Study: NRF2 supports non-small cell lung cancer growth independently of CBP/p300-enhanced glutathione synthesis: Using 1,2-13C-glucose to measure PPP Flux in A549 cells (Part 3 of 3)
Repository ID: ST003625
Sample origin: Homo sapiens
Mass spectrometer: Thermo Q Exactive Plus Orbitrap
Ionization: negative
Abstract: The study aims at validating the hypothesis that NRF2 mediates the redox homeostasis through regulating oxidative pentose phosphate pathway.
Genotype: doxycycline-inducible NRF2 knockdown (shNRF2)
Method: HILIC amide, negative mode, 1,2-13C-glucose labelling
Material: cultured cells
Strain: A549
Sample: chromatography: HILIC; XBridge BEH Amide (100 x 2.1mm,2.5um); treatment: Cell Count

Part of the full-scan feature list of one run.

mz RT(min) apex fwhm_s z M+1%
187.060 3.05 1.2e6 3 1 10
181.050 3.06 9.5e5 9 - -
129.038 3.06 3.4e5 7 - -
130.041 3.06 4.4e5 3 - -
99.925 3.07 9.1e5 8 - -
96.921 3.08 3.6e6 12 - -
78.958 3.08 1.2e6 2 - -
132.945 3.08 7.9e5 1 - -
124.006 3.08 4.4e5 1 - -
136.891 3.10 3.5e6 3 - -
183.015 3.10 5.4e5 3 - -
275.124 3.11 4.6e5 7 - -
99.925 3.12 1.1e6 3 - -
112.998 3.12 7.6e5 29 - -
274.132 3.13 1.2e6 27 1 6
215.032 3.13 7.0e5 15 - -
178.017 3.13 3.9e5 53 - -
154.946 3.13 3.3e5 25 - -
96.921 3.14 4.1e6 3 - -
96.968 3.14 3.8e6 2 - -
99.925 3.14 1.0e6 8 - -
174.045 3.14 7.8e5 2 - -
176.042 3.14 5.7e5 2 - -
134.073 3.14 1.0e6 3 1 7
280.132 3.14 9.3e5 3 1 14
178.063 3.14 8.5e5 3 1 9
101.060 3.14 7.4e5 4 - -
96.968 3.15 4.1e6 7 - -
136.891 3.15 3.6e6 3 - -
526.350 3.15 3.4e6 3 1 31
316.109 3.15 8.2e5 3 1 18
174.946 3.15 5.6e5 7 - -
387.250 3.15 6.7e5 2 1 22
134.896 3.16 3.4e5 2 - -
70.945 3.17 1.3e6 26 - -
96.921 3.18 4.4e6 2 - -
158.081 3.18 5.4e5 3 1 8
258.055 3.18 4.4e6 5 - -
224.067 3.18 1.4e6 8 1 15
294.032 3.19 6.1e5 4 1 17
260.062 3.19 4.1e5 5 1 22
172.957 3.20 7.7e5 43 - -
103.039 3.22 6.0e5 10 - -
128.891 3.22 4.2e5 13 - -
72.942 3.22 1.1e6 30 - -
129.038 3.22 6.3e5 12 - -
124.006 3.23 4.9e5 1 - -
124.990 3.23 1.1e6 11 - -
130.041 3.23 6.5e5 11 - -
130.888 3.23 4.5e5 11 - -
92.956 3.23 3.4e5 2 - -
70.945 3.24 1.3e6 3 - -
160.841 3.24 9.7e5 6 - -
145.050 3.24 5.5e5 9 - -
130.050 3.24 4.2e5 22 - -
259.112 3.25 3.4e6 3 1 13
91.030 3.25 2.8e6 1 - -
187.097 3.25 1.8e6 3 1 10
146.045 3.25 4.8e5 11 - -
117.018 3.25 1.4e6 13 - -
246.135 3.25 6.8e5 3 - -
241.119 3.25 4.8e5 3 - -
79.956 3.25 3.3e5 2 - -
103.002 3.26 3.7e5 5 - -
124.990 3.26 4.0e6 2 - -
148.990 3.26 2.7e6 2 - -
92.033 3.26 2.0e6 1 - -
150.997 3.26 1.7e6 2 - -
145.061 3.26 1.1e6 16 - -
228.975 3.26 1.1e6 2 - -
116.034 3.26 5.9e5 16 - -
115.049 3.26 3.7e5 2 - -
229.156 3.26 3.4e5 2 - -
265.030 3.27 4.2e6 1 - -
263.023 3.27 3.7e6 1 - -
227.067 3.27 2.2e6 2 - -
200.039 3.27 2.2e6 2 - -
115.020 3.27 1.7e6 2 - -
144.029 3.27 1.6e6 2 - -
177.022 3.27 1.5e6 2 - -
162.022 3.27 1.5e6 2 1 21
75.007 3.27 1.4e6 3 - -
267.036 3.27 1.4e6 1 - -
120.011 3.27 1.3e6 2 - -
203.056 3.27 1.1e6 2 - -
218.103 3.27 1.1e6 2 - -
208.061 3.27 1.1e6 2 - -
117.026 3.27 9.9e5 2 - -
131.034 3.27 8.7e5 5 - -
162.838 3.27 8.0e5 5 - -
220.110 3.27 7.7e5 2 - -
327.021 3.27 7.5e5 2 - -
526.166 3.27 7.5e5 2 1 26
76.011 3.27 6.2e5 2 - -
183.077 3.27 5.6e5 2 - -
129.018 3.27 5.5e5 3 - -
164.029 3.27 5.0e5 2 - -
192.033 3.27 4.8e5 3 - -
328.025 3.27 4.3e5 1 - -
233.060 3.27 3.9e5 2 - -
311.017 3.27 3.6e5 1 - -
113.023 3.27 3.6e5 2 - -
160.061 3.27 3.5e6 2 - -
137.986 3.27 3.0e6 2 - -
125.000 3.27 2.8e6 2 - -
100.039 3.27 2.7e6 2 - -
70.029 3.27 2.3e6 2 - -
162.067 3.27 2.2e6 2 - -
159.029 3.27 2.2e6 2 - -
127.007 3.27 2.0e6 2 - -
226.968 3.27 1.6e6 2 - -
175.024 3.27 1.6e6 2 - -
224.018 3.27 1.5e6 2 - -
193.027 3.27 1.4e6 2 - -
97.028 3.27 1.1e6 2 - -
222.011 3.27 1.1e6 2 - -
126.997 3.27 9.8e5 2 - -
129.004 3.27 8.1e5 2 - -
217.071 3.27 7.7e5 2 - -
222.044 3.27 7.6e5 2 - -
329.028 3.27 6.6e5 2 - -
112.039 3.27 6.2e5 2 - -
209.961 3.27 6.0e5 2 - -
173.045 3.27 6.0e5 3 - -
83.013 3.27 5.4e5 2 - -
114.023 3.27 4.7e5 2 - -
183.004 3.27 4.6e5 2 - -
160.007 3.27 4.5e5 2 - -
116.006 3.27 4.4e5 2 - -
145.991 3.27 3.6e5 1 - -
114.046 3.27 3.6e5 1 - -
100.003 3.27 3.4e5 4 - -
330.031 3.27 3.4e5 2 - -
244.119 3.27 3.3e5 2 - -
190.017 3.27 1.7e6 2 - -
152.883 3.27 1.3e6 7 - -
115.003 3.27 1.2e6 2 - -
400.063 3.27 9.1e5 2 - -
192.024 3.27 8.3e5 2 - -
227.022 3.27 7.0e5 2 - -
80.964 3.27 6.3e5 2 - -
300.010 3.27 5.9e5 2 - -
298.011 3.27 5.7e5 2 - -
257.151 3.27 5.6e5 2 - -
309.011 3.27 5.1e5 2 - -
220.028 3.27 3.9e5 1 - -
158.045 3.27 3.8e5 1 - -
215.067 3.27 3.8e5 2 - -
211.028 3.27 3.7e5 2 - -
217.035 3.27 3.7e5 1 - -
316.134 3.27 3.4e5 3 - -
303.003 3.28 4.8e6 1 - -
294.054 3.28 4.3e6 2 - -
155.045 3.28 4.1e6 2 1 9
296.061 3.28 3.7e6 2 1 33
131.009 3.28 2.4e6 2 - -
294.062 3.28 1.7e6 2 1 28
292.055 3.28 1.6e6 2 - -
263.061 3.28 1.6e6 2 1 23
150.886 3.28 1.3e6 2 - -
341.054 3.28 1.0e6 1 - -
304.946 3.28 1.0e6 2 - -
263.051 3.28 8.0e5 2 - -
143.045 3.28 7.3e5 2 - -
399.060 3.28 7.2e5 2 - -
306.953 3.28 6.7e5 2 - -
136.060 3.28 6.6e5 3 - -
210.842 3.28 6.0e5 2 - -
88.003 3.28 5.9e5 5 - -
251.005 3.28 5.8e5 2 - -
154.880 3.28 5.5e5 4 - -
73.019 3.28 5.1e5 3 - -
226.025 3.28 5.1e5 1 - -
172.024 3.28 4.8e5 2 - -
195.810 3.28 4.6e5 3 - -
328.982 3.28 4.5e5 2 - -
199.804 3.28 4.1e5 2 - -
95.981 3.28 3.8e5 4 - -
80.974 3.28 3.5e5 5 - -
402.070 3.28 3.4e5 2 - -
281.249 3.28 3.4e5 4 - -
202.108 3.28 3.1e6 2 - -
210.931 3.28 2.4e6 1 - -
287.144 3.28 1.5e6 2 - -
268.801 3.28 1.5e6 2 - -
346.872 3.28 1.4e6 2 - -
116.971 3.28 1.3e6 2 - -
255.233 3.28 1.3e6 6 - -
225.010 3.28 1.2e6 2 - -
167.836 3.28 1.1e6 2 - -
348.870 3.28 1.0e6 3 - -
266.804 3.28 9.2e5 2 - -
111.055 3.28 8.8e5 2 - -
185.045 3.28 8.6e5 2 - -
125.898 3.28 7.8e5 2 - -
371.105 3.28 7.0e5 2 - -
245.975 3.28 6.9e5 6 - -
197.807 3.28 6.5e5 2 - -
270.975 3.28 6.4e5 2 - -
118.968 3.28 6.4e5 3 - -
286.051 3.28 4.8e5 3 - -
171.077 3.28 4.5e5 18 - -
272.795 3.28 4.4e5 3 - -
153.868 3.28 4.2e5 1 - -
272.982 3.28 4.0e5 2 - -
364.913 3.28 3.9e5 2 - -
250.082 3.28 3.8e5 2 - -
256.039 3.28 3.6e5 2 - -
219.051 3.28 3.5e5 2 - -
61.017 3.29 2.2e6 5 - -
135.894 3.29 2.0e6 3 - -
294.032 3.29 1.4e6 2 - -
87.008 3.29 1.2e6 21 - -
303.013 3.29 1.1e6 2 - -
275.036 3.29 8.5e5 1 - -
260.150 3.29 8.4e5 2 - -
252.992 3.29 7.9e5 2 - -
270.798 3.29 7.7e5 2 - -
259.059 3.29 7.3e5 2 - -
171.831 3.29 7.0e5 2 - -
173.033 3.29 6.8e5 13 - -
243.135 3.29 4.8e5 1 - -
129.055 3.29 4.8e5 10 - -
305.010 3.29 4.3e5 3 - -
326.760 3.29 4.2e5 2 - -
321.024 3.29 4.0e5 2 - -
84.950 3.29 3.9e5 3 - -
104.953 3.29 3.7e5 6 - -
173.003 3.29 3.6e5 2 - -
141.016 3.29 4.7e6 2 1 5
127.000 3.29 4.5e6 1 - -
114.935 3.29 2.6e6 1 - -
169.833 3.29 1.3e6 2 - -
166.050 3.29 7.3e5 4 - -
243.968 3.29 6.7e5 2 - -
171.027 3.30 1.3e6 4 - -
155.001 3.30 6.8e5 6 - -
401.078 3.30 4.4e5 2 - -
241.217 3.30 3.5e5 4 - -
60.016 3.30 4.7e6 2 - -
125.899 3.30 2.1e6 11 - -
194.905 3.30 9.1e5 2 - -
283.264 3.30 7.9e5 7 - -
112.984 3.31 4.8e6 2 - -
212.979 3.31 2.4e6 19 - -
116.927 3.31 1.7e6 2 - -
102.956 3.31 1.1e6 8 - -
135.970 3.31 5.2e5 10 - -
100.932 3.31 4.1e5 4 - -
269.249 3.31 3.6e5 4 - -
60.016 3.31 3.8e6 1 - -
114.935 3.31 3.4e6 4 - -
119.016 3.31 3.5e5 3 - -
127.896 3.32 7.2e5 10 - -
280.011 3.32 3.5e5 2 - -
146.965 3.32 6.9e5 3 - -
187.048 3.32 4.2e5 1 - -
92.033 3.33 3.5e6 3 - -
116.933 3.33 1.6e6 10 - -
270.058 3.33 3.5e5 2 - -
60.016 3.33 3.6e6 2 - -
103.002 3.33 6.6e5 5 - -
123.901 3.34 4.3e6 8 - -
65.013 3.34 1.8e6 11 - -
200.092 3.34 6.1e5 2 - -
119.946 3.34 3.3e5 6 - -
176.008 3.34 1.7e6 7 - -
174.001 3.35 2.8e6 7 1 7
89.020 3.35 2.0e6 4 - -
190.047 3.35 3.9e5 7 - -
87.044 3.35 3.4e5 3 - -
146.982 3.36 2.7e6 14 - -
89.050 3.36 2.3e6 6 - -
242.096 3.36 7.3e5 4 - -
245.106 3.36 4.5e5 2 - -
155.074 3.36 3.4e5 2 - -
152.064 3.36 1.2e6 4 - -
188.040 3.36 1.1e6 3 - -
148.979 3.36 1.1e6 12 - -
244.103 3.36 9.1e5 3 - -
153.067 3.36 5.0e5 6 - -
512.334 3.36 4.4e5 3 - -
187.048 3.36 4.2e5 4 - -
254.080 3.37 1.4e6 3 - -
154.070 3.37 5.9e5 3 - -
140.985 3.37 5.6e5 9 - -
150.986 3.37 6.4e5 14 - -
337.906 3.37 5.7e5 9 - -
276.062 3.37 3.9e5 3 - -
256.077 3.38 4.3e5 3 - -
339.904 3.38 3.2e5 9 - -
88.997 3.38 2.3e6 3 - -
88.039 3.38 6.8e5 4 - -
146.081 3.39 3.4e5 3 - -
248.986 3.39 3.3e5 5 - -
114.935 3.39 2.6e6 4 - -
330.117 3.39 1.5e6 3 1 17
332.124 3.39 9.9e5 3 - -
123.901 3.41 4.0e6 1 - -
241.093 3.41 7.4e5 3 - -
151.060 3.42 1.2e6 4 - -
187.038 3.42 6.0e5 8 - -
243.062 3.42 5.9e5 3 - -
187.048 3.42 3.7e5 6 - -
276.085 3.42 3.1e6 4 1 18
232.059 3.42 2.1e6 4 - -
147.044 3.42 1.3e6 2 1 18
243.099 3.42 7.7e5 3 - -
324.993 3.42 6.5e5 9 - -
246.075 3.42 4.6e5 3 - -
278.092 3.42 2.1e6 4 - -
307.047 3.42 6.8e5 8 - -
346.142 3.42 6.6e5 3 - -
309.054 3.42 4.5e5 8 - -
123.901 3.43 3.5e6 9 - -
271.070 3.43 7.9e5 3 - -
127.025 3.43 5.2e5 2 - -
222.030 3.43 5.0e5 3 - -
279.080 3.43 4.9e5 5 - -
344.135 3.43 3.5e5 3 - -
73.019 3.44 5.2e5 4 - -
315.097 3.44 3.7e5 3 - -
204.048 3.45 2.6e6 9 - -
131.083 3.45 5.0e5 3 - -
312.157 3.45 4.6e5 3 - -
140.985 3.45 4.2e5 4 - -
198.074 3.45 3.9e6 3 1 10
244.108 3.45 1.5e6 3 - -
212.090 3.45 6.0e5 3 - -
127.000 3.46 3.8e6 2 - -
242.101 3.46 2.4e6 3 1 17
315.059 3.46 9.2e5 5 1 20
147.044 3.46 5.8e5 2 - -
315.120 3.46 5.2e5 1 - -
258.066 3.46 3.9e5 6 - -
312.122 3.46 2.0e6 6 1 19
317.065 3.46 5.5e5 5 - -
317.127 3.46 3.6e5 2 - -
202.041 3.47 2.8e6 11 - -
314.128 3.47 1.4e6 4 1 25
313.052 3.47 4.6e5 8 - -
87.019 3.47 1.2e6 4 - -
144.066 3.47 8.4e5 3 - -
310.114 3.47 1.2e6 4 - -
271.032 3.47 4.7e5 9 - -
383.046 3.47 4.2e5 6 - -
137.035 3.47 3.9e5 2 - -
327.000 3.47 3.3e5 10 - -
353.193 3.48 4.4e5 3 - -
173.081 3.48 6.7e5 2 - -
111.019 3.49 2.1e6 4 - -
260.082 3.50 2.6e6 4 1 13
226.111 3.50 2.2e6 5 - -
269.026 3.50 4.1e5 8 - -
318.150 3.51 2.1e6 5 1 15
125.899 3.51 9.6e5 3 - -
145.041 3.51 5.1e5 5 - -
268.104 3.51 1.5e6 6 - -
130.050 3.52 2.4e6 4 - -
127.000 3.52 2.3e6 3 - -
436.085 3.53 5.8e5 5 - -
132.056 3.53 4.9e5 2 - -
317.147 3.53 1.5e6 4 - -
88.039 3.53 8.3e5 5 - -
270.111 3.53 5.6e5 6 - -
89.050 3.54 2.2e6 3 - -
89.015 3.54 6.7e5 2 - -
160.841 3.54 6.0e5 1 - -
162.838 3.54 4.0e5 2 - -
89.029 3.54 3.8e5 7 - -
89.027 3.55 6.5e5 7 - -
111.019 3.55 2.3e6 8 - -
89.026 3.55 1.5e6 3 - -
125.899 3.55 1.1e6 4 - -
158.014 3.55 5.8e5 9 - -
159.018 3.56 4.1e6 12 - -
83.024 3.56 3.3e5 7 - -
117.018 3.56 3.9e5 3 - -
145.050 3.57 1.3e6 2 1 15
91.033 3.57 1.0e6 3 - -
130.091 3.57 4.0e5 6 - -
179.055 3.57 5.2e6 5 1 7
217.039 3.57 3.5e6 11 1 5
132.011 3.57 2.1e6 3 1 8
215.032 3.57 1.9e6 11 1 8
145.041 3.57 1.1e6 5 - -
244.108 3.57 9.7e5 2 - -
225.061 3.57 8.5e5 9 - -
102.956 3.57 7.0e5 7 - -
353.193 3.57 4.6e5 3 - -
195.810 3.57 4.1e5 3 - -
199.999 3.57 4.0e5 3 - -
199.804 3.57 3.9e5 3 - -
246.033 3.57 3.6e5 2 - -
130.090 3.57 3.4e5 3 - -
115.030 3.58 2.1e6 3 - -
242.101 3.58 1.6e6 2 1 10
71.013 3.58 1.6e6 8 - -
73.019 3.58 1.2e6 6 - -
119.034 3.58 8.3e5 11 1 15
